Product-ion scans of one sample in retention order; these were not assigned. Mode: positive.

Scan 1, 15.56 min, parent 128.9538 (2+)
128.954 999
62.983 195
78.164 54
78.159 48
107.882 48
64.417 43
78.207 43
77.943 43
96.227 43
74.866 41
81.678 40
74.911 39
71.749 38
78.168 38
78.213 37
103.238 37
85.487 37
85.425 36

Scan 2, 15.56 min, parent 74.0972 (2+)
74.097 999
56.050 15
78.578 9
78.548 9
89.854 9
82.114 8
72.280 8
72.290 8
86.358 8
78.670 8
72.069 8
78.583 8
89.860 8
78.735 7
85.787 7
66.523 7
78.526 7
85.863 7

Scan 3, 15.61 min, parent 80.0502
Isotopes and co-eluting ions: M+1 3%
80.050 999
53.039 17

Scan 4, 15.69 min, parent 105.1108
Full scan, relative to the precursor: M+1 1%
105.111 999
61.085 132
60.082 81
79.026 16
79.012 16
78.960 15
78.898 12
79.018 11
58.937 11
66.892 10

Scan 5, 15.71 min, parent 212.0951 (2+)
212.095 999
58.066 46
72.082 40
123.012 36
90.092 29
88.076 13
168.069 10
59.050 9

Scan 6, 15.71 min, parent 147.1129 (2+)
130.086 999
70.029 79
74.868 59
78.216 58
77.945 53
78.157 53
74.895 53
85.422 50
78.187 49
112.076 48
71.782 48
85.428 48
81.668 47
81.700 47
85.456 47
81.674 47
114.588 46
68.926 46

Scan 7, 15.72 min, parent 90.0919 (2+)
72.082 999
55.055 514
90.092 307
73.066 151
57.058 43
72.208 31
82.152 31
78.642 30
54.125 29
72.204 29
72.319 28
107.875 27
69.289 26
78.622 26
70.693 26
72.186 26
72.342 25
78.617 24

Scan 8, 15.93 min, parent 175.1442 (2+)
175.144 999
84.081 926
130.086 762
70.066 247
116.071 240
130.123 121
72.081 90
60.082 83
56.050 34
77.935 29
67.055 28
90.042 27
86.355 27
85.935 27
75.383 26
90.007 25
107.867 24
82.182 24

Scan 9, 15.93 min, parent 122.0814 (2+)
122.082 999
104.071 705
86.061 405
69.034 341
87.045 163
68.050 153
58.066 71
81.046 62
72.443 60
78.870 56
61.029 55
132.239 54
60.045 52
72.438 52
75.551 49
75.579 46
54.121 45
107.871 45

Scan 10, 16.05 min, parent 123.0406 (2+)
100.025 999
118.036 277
82.014 242
75.884 71
79.132 64
105.074 63
79.108 62
77.942 60
86.364 55
80.050 54
107.879 53
69.745 52
72.757 52
95.061 51
75.941 49
86.584 48
86.707 46
72.678 46

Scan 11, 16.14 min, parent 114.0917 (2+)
114.092 999
79.055 63
96.082 55
69.071 44
72.082 17
96.217 15
86.029 13
78.706 13
55.055 12
78.735 12
68.051 12
72.285 11
104.065 11
90.076 10
97.065 10
78.730 10
109.508 9
86.357 9

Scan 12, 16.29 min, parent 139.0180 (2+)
56.966 999
122.070 372
72.523 355
75.639 279
70.692 276
78.889 272
79.057 272
72.519 255
78.960 248
78.972 240
79.029 229
78.965 228
78.869 226
79.065 224
75.703 219
78.946 214
121.777 213
79.102 213

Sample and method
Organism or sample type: Homo sapiens
Mass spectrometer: Thermo Q Exactive HF hybrid Orbitrap
Material: feces
Clinical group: peanut allergic
Sample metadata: chromatography: HILIC; SeQuant ZIC-pHILIC (150 x 2.1 mm,5um); allergic infant: Allergic 8 yrs
Dataset: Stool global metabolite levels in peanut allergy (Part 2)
